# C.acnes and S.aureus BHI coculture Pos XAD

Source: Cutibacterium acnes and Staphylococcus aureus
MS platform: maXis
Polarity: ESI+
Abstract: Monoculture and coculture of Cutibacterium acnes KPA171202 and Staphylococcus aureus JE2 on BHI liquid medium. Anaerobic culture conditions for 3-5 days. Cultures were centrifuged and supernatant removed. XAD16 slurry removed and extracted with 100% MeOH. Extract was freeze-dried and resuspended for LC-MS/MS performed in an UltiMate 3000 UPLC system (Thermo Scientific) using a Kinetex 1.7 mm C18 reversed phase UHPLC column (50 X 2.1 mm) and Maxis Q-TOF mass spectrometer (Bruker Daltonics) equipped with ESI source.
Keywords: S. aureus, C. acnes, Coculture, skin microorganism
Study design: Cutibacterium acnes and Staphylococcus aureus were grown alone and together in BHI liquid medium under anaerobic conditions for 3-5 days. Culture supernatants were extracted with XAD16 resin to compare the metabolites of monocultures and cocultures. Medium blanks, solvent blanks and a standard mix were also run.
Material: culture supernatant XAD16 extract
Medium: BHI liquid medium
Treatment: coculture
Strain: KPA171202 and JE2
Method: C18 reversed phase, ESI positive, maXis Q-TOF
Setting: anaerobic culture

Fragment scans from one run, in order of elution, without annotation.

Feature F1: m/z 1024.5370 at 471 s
strong (>30%): 652.3710 583.3254 539.2873 392.2162 314.1850 295.1643 245.1146
medium (5-30%): 653.3672 584.3250 541.2894 540.2856 511.2853 373.1663 356.1409 355.1618 342.1773 296.1636 246.1179

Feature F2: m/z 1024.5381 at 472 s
strong (>30%): 652.3707 583.3218 540.2877 539.2886 511.2938 393.2204 392.2157 295.1647 245.1126
medium (5-30%): 827.4327 653.3778 584.3276 455.2647 373.1684 355.1622 342.1781 314.1826 246.1161

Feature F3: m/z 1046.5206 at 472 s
strong (>30%): 1046.5211
weak (<5%): 1026.5349 995.4959 596.2592 583.3212 582.2708 531.2537 460.1918 454.2369 384.2266 326.2031 308.1960 263.1421 262.1226 244.1297 212.8048 212.0961 203.1005

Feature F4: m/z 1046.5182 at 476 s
strong (>30%): 1046.5194
weak (<5%): 990.3920 799.3197 588.3027 559.1326 540.2936 539.2870 530.2432 474.2227 459.1160 455.2616 440.2572 360.1925 360.1384 263.1384 245.1102 229.1566 197.1241

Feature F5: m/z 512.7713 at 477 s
strong (>30%): 295.1644 245.1161
medium (5-30%): 455.2626 427.2804 393.2284 392.2126 358.2099 356.1577 342.1748 246.1155 244.1364 217.1302 217.0798 195.1098 172.1471 165.1385 136.0773 120.0820

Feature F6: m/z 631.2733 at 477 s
strong (>30%): 229.0960
medium (5-30%): 485.2004 276.1209 259.1121 258.1057 241.0809 240.0981 230.1031 188.0706 184.0764 183.0886 147.0733
weak (<5%): 338.1525 320.1584 283.1439 255.1483 245.1139

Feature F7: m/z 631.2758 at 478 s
strong (>30%): 229.0960
medium (5-30%): 485.1980 283.1449 276.1146 258.1070 241.0779 230.0999 229.1547 188.0691 184.0764 183.0944 147.0760 130.0535
weak (<5%): 328.1679 259.1110 240.0996 185.0758 170.0572

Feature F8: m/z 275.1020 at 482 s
strong (>30%): 202.0847 184.0756 156.0818
medium (5-30%): 256.2717 204.0863 188.0695 185.0772 181.0591 174.0759 168.0782 165.0918 159.0923 155.0711 145.0703 118.0674
weak (<5%): 142.0545 134.0775 120.0661

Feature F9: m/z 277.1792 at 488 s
strong (>30%): 202.0836 184.0745 147.0441
medium (5-30%): 261.1346 252.0711 251.0847 219.1706 203.1037 188.0755 168.0812 165.0512 160.0924 159.0891 157.0825 156.0804 148.0496 142.0669 119.0484

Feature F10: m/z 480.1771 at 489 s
strong (>30%): 480.1778 367.0918
medium (5-30%): 368.0982 308.0750 270.0505 252.1711 251.0913 228.1450 138.0505 136.0737 130.0636 109.0643
weak (<5%): 478.2622 435.2031 271.1662 237.1145 218.0934 119.0876

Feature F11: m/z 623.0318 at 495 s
strong (>30%): 623.0310 540.0046 477.9888
medium (5-30%): 558.0175 541.0093 475.9906 457.9802 455.9873 415.9757 413.9722 393.9705 353.9539 351.9563 331.9529 291.9403 289.9450 287.9448 269.9352

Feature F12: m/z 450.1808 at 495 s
strong (>30%): 321.1209 245.1052 130.0642
medium (5-30%): 322.1228 303.1143 276.1197 275.1189 259.1240 258.1100 257.1050 246.1106 232.0968 158.0597
weak (<5%): 285.0934 243.0937 218.0901 188.1481

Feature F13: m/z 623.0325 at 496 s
strong (>30%): 623.0303 558.0164 540.0046 477.9871
medium (5-30%): 541.0056 478.9834 475.9918 457.9836 455.9861 415.9714 413.9771 393.9676 353.9537 351.9586 331.9519 329.9553 291.9400 289.9444

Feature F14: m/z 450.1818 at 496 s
strong (>30%): 321.1216 275.1163 245.1061 130.0638
medium (5-30%): 322.1248 303.1119 276.1192 258.1074 257.1055 246.1129 232.0989 158.0580 131.0681
weak (<5%): 285.1001 244.1274 160.0759 160.0380

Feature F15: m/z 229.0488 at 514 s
strong (>30%): 183.0915
medium (5-30%): 213.1516 189.0835 185.0944 184.0986 172.0863 169.1509 159.0962 155.0635 151.0378 149.0851 114.0917
weak (<5%): 142.0657 109.0815

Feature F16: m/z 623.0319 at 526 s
strong (>30%): 623.0324 540.0062 477.9895
medium (5-30%): 558.0151 541.0089 475.9933 457.9761 455.9863 415.9689 413.9743 393.9692 373.9590 351.9590 333.9496 331.9518 329.9543 289.9408
weak (<5%): 349.9623

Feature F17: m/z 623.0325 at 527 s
strong (>30%): 623.0319 558.0150 540.0066 477.9875
medium (5-30%): 559.0220 541.0053 475.9919 455.9863 415.9720 413.9758 395.9688 393.9696 351.9578 331.9529 291.9387 289.9445 287.9465 125.9905

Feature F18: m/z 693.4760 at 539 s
strong (>30%): 693.4747
weak (<5%): 558.1359 515.2036 443.0683 377.2513 365.2022 346.1303 344.1502 329.0954 325.1503 325.0914 294.1789 289.1855 288.1258 261.1349 259.1122 229.1545 126.0503

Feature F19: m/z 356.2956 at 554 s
strong (>30%): 338.3372 315.2705 267.1065 244.1314 192.0595 169.0984 156.1002 149.0621 147.0840 140.0334 138.0964 137.0569 133.0672 115.0575 115.0417 115.0034 114.0330 101.0409

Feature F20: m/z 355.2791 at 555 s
strong (>30%): 355.2795
medium (5-30%): 310.2094 244.1254 238.0510 151.0828 149.0666 144.0958 133.0670 119.0505
weak (<5%): 308.1233 241.1530 236.1746 197.1739 162.0489 147.0771 138.0622 129.0729 109.0316

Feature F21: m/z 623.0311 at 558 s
strong (>30%): 623.0306 558.0145 540.0057 477.9882
medium (5-30%): 541.0065 475.9939 457.9821 455.9884 415.9701 413.9742 393.9684 351.9598 331.9515 289.9443 287.9473
weak (<5%): 373.9649 353.9545 269.9360

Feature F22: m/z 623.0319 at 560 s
strong (>30%): 623.0311 540.0052 477.9882
medium (5-30%): 602.0283 559.0142 558.0146 541.0104 475.9935 457.9824 455.9858 415.9702 413.9744 395.9693 393.9705 351.9592 331.9538 289.9387 287.9483

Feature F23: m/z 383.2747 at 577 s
strong (>30%): 383.2749 381.2850 336.2292 291.1680
medium (5-30%): 337.2278 319.1621 292.1785 279.1729 263.0993 235.1112 234.1140 224.0992 180.0981 178.0870 177.0500 157.1347 126.0930 112.0774

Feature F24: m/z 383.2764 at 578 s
strong (>30%): 383.2778 381.2818 336.2225
medium (5-30%): 337.2289 319.1615 292.1708 291.1691 279.1752 277.1188 263.1363 263.1009 251.1008 236.1273 235.1103 234.1106 225.1581 206.0776 112.0739

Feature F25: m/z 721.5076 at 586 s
strong (>30%): 721.5062
weak (<5%): 718.2336 605.2101 539.2242 508.0922 437.2010 379.1712 306.0085 268.1255 188.1104 184.0712 151.1451 149.0814

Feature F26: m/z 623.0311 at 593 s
strong (>30%): 623.0321 540.0049
medium (5-30%): 558.0147 541.0073 477.9882 475.9928 457.9842 455.9875 415.9739 413.9760 393.9681 351.9608 331.9562
weak (<5%): 478.9919 352.9422 291.9392 290.9249 289.9403

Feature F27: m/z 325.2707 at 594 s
strong (>30%): 325.2702
medium (5-30%): 323.1902 310.3089 280.1559 249.1529 225.1183 222.1181 217.1934 216.0334 180.1010 176.0699 175.1002 166.0911 165.0207 149.1342 149.1131 146.0612

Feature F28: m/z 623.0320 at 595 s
strong (>30%): 623.0310 558.0157 540.0047 477.9901
medium (5-30%): 541.0095 475.9914 455.9857 415.9750 413.9748 393.9682 351.9608 331.9508 290.9252 289.9419 269.9420
weak (<5%): 559.0184 457.9765 287.9417

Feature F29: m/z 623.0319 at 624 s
strong (>30%): 623.0320 540.0052 477.9898
medium (5-30%): 558.0184 541.0065 475.9923 455.9875 415.9696 413.9768 393.9679 373.9653 352.9446 351.9617 349.9611 331.9527 289.9405 287.9478 125.9899

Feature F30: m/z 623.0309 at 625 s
strong (>30%): 623.0319 540.0054 477.9870 475.9934
medium (5-30%): 558.0137 541.0031 476.9983 457.9836 455.9859 415.9721 413.9787 393.9698 351.9573 333.9460 331.9522 289.9415
weak (<5%): 478.9919 267.9393

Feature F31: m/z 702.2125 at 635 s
strong (>30%): 359.0273 356.0686 355.0692 299.0594 285.0067 223.0625
medium (5-30%): 429.0903 373.0814 371.0999 361.0244 360.0275 357.0659 301.0586 300.0605 281.0508 225.0441 224.0645 167.0539

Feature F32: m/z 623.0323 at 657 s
strong (>30%): 623.0320 558.0145 540.0062
medium (5-30%): 541.0090 478.9929 477.9898 475.9922 457.9890 455.9897 415.9719 413.9732 395.9637 393.9609 373.9666 352.9311 290.9236 289.9407 204.9735

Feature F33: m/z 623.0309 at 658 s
strong (>30%): 623.0341 558.0206 540.0065
medium (5-30%): 541.0060 478.9967 477.9883 475.9971 455.9871 415.9676 413.9716 393.9668 373.9603 351.9563 331.9521 290.9255 269.9379 204.9748 123.9950

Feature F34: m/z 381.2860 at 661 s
strong (>30%): 381.2878 336.2282 291.1701 234.1114
medium (5-30%): 337.2248 292.1774 279.1699 269.0831 263.1387 261.1597 236.1234 225.1564 206.1145 180.1029 178.0867 176.0706 160.0331 126.0901

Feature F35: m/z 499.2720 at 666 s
strong (>30%): 499.2706
medium (5-30%): 438.2059 437.1590 435.2744 381.2841 355.1074 351.1133 332.0942 301.1624 279.1431 268.1222 267.1213 253.9963 223.1129 211.0258 202.0405 184.0746 131.0051

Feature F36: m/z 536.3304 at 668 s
strong (>30%): 365.1638 309.1017 282.2776 253.0425
medium (5-30%): 499.2741 310.1090 299.2999 283.2809 283.2559 281.2880
weak (<5%): 421.2293 399.1146 366.1743 363.1729 311.0968 300.3065 271.0577 147.1150

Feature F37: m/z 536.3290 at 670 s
strong (>30%): 282.2789
medium (5-30%): 499.2724 366.1691 365.1641 310.1050 309.1039 299.3027 283.2841 281.2940 253.0429
weak (<5%): 534.2175 421.2252 283.1060 254.0474 135.0012

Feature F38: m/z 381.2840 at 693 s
strong (>30%): 381.2807 336.2281 291.1687 279.1680
medium (5-30%): 337.2320 322.2108 293.1800 292.1714 263.1388 261.1644 234.1117 225.1633 206.1178 180.1024 178.0889 166.0790 127.0930 126.0909

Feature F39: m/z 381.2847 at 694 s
strong (>30%): 381.2854 336.2296 291.1703 234.1132 126.0919 112.0753
medium (5-30%): 337.2293 295.1959 292.1733 279.1695 263.1410 236.1254 235.1130 225.1589 206.1188 180.0999 179.1237 175.0323

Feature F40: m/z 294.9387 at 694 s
strong (>30%): 249.1584 125.0707
medium (5-30%): 293.1780 293.1430 251.0356 250.1519 237.1070 236.0883 222.1648 221.1596 164.9955 156.0515 134.0916 131.0031

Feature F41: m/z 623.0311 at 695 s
strong (>30%): 623.0305 540.0043 477.9894
medium (5-30%): 621.2217 558.0219 541.0023 475.9935 455.9930 415.9690 413.9756 393.9641 373.9716 354.9452 331.9527 310.3140 289.9393 274.9361 208.9802

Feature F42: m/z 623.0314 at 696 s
strong (>30%): 623.0298 558.0160 540.0075
medium (5-30%): 559.0081 477.9909 475.9904 457.9915 455.9829 416.9613 413.9742 393.9691 375.1193 351.9579 349.9792 331.9308 329.9634 311.9415 311.2950

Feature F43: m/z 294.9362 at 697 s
strong (>30%): 249.1587
medium (5-30%): 254.2890 250.1610 248.1491 247.1357 226.0668 225.0306 222.1779 221.1571 221.1141 213.1087 193.1320 189.0428 164.9919 158.9636 140.9595 137.0701 131.0075

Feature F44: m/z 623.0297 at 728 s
strong (>30%): 623.0287 540.0016 477.9948 475.9935 393.9699
medium (5-30%): 558.0215 474.2265 415.9746 413.9822 356.9543 351.9660 325.1255 290.9272 225.0636 195.0402 181.0777 132.9888 130.0606

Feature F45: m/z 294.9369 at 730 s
strong (>30%): 249.1581 221.1662
medium (5-30%): 293.2101 251.0282 250.1659 247.1464 222.1625 221.1273 214.1233 193.1298 164.9928 158.9596 138.0703 137.0724 134.0937 131.0096 125.0714 97.0418

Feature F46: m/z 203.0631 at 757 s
strong (>30%): 203.0632
medium (5-30%): 201.0969 172.0665 162.0985 158.1133 151.9834 138.0537 132.9861 131.9749 122.0704 119.0588

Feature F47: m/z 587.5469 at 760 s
strong (>30%): 587.5485
medium (5-30%): 519.2698 437.1888 175.0332 132.9875
weak (<5%): 487.1008 451.2251 417.0768 347.0811 135.0033

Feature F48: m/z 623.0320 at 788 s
strong (>30%): 623.0321 558.0178 540.0051 477.9873
medium (5-30%): 541.0073 475.9926 455.9852 415.9711 413.9758 393.9713 351.9590 331.9556 329.9622 291.9369 289.9422 287.9455
weak (<5%): 457.9904 395.9667

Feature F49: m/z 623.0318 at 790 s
strong (>30%): 623.0321 558.0149 540.0043 477.9886
medium (5-30%): 559.0205 541.0060 478.9831 475.9939 455.9869 415.9712 413.9779 395.9674 393.9705 351.9592 331.9532 289.9417 287.9490 284.1202

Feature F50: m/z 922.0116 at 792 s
strong (>30%): 922.0183
medium (5-30%): 825.9217 790.5947 623.2914 622.0223 557.2186 318.0378 275.0939 274.0869 230.1076 229.1505 207.1111 204.0891 186.1168 169.1280 155.0798 126.0561 120.0821

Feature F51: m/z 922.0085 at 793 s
strong (>30%): 922.0128
medium (5-30%): 849.5649 789.9833 727.7787 623.0179 622.0406 350.1353 301.1369 278.1458 275.0890 274.0890 266.1066 247.1218 244.1293 229.1555 222.1189 215.1376 126.0546

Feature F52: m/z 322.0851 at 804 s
strong (>30%): 152.0557
medium (5-30%): 305.2415 293.1230 281.0900 260.9551 231.0751 224.9869 187.9550 177.0053 154.0419 153.0650 153.0417 135.0305 119.0824 109.0374
weak (<5%): 100.9908

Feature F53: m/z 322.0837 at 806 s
strong (>30%): 152.0569
medium (5-30%): 275.1106 224.9461 211.1465 164.0897 153.0397 120.0783 97.0262
weak (<5%): 316.8882 271.1059 251.0843 244.9626 232.9604 228.0297 183.0134 178.9701 167.0098 102.9665

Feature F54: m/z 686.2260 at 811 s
strong (>30%): 622.0276
medium (5-30%): 672.4852 623.0291 539.9999 416.2190 259.9445 244.1331 229.1509 214.1267 199.0818 186.1224 183.1101 171.0836 167.0819 167.0306 153.0336 122.0912 120.0835

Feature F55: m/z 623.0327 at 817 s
strong (>30%): 623.0320 558.0175 540.0060 477.9893
medium (5-30%): 541.0070 475.9930 457.9832 455.9856 415.9729 413.9750 393.9706 353.9530 351.9596 333.9488 331.9536 289.9428
weak (<5%): 478.9950 395.9639

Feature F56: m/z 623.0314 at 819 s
strong (>30%): 623.0323 558.0146 540.0051 477.9879
medium (5-30%): 541.0078 475.9912 457.9808 455.9868 415.9717 413.9751 393.9708 373.9602 353.9565 351.9592 331.9530 289.9425
weak (<5%): 311.9469 287.9457
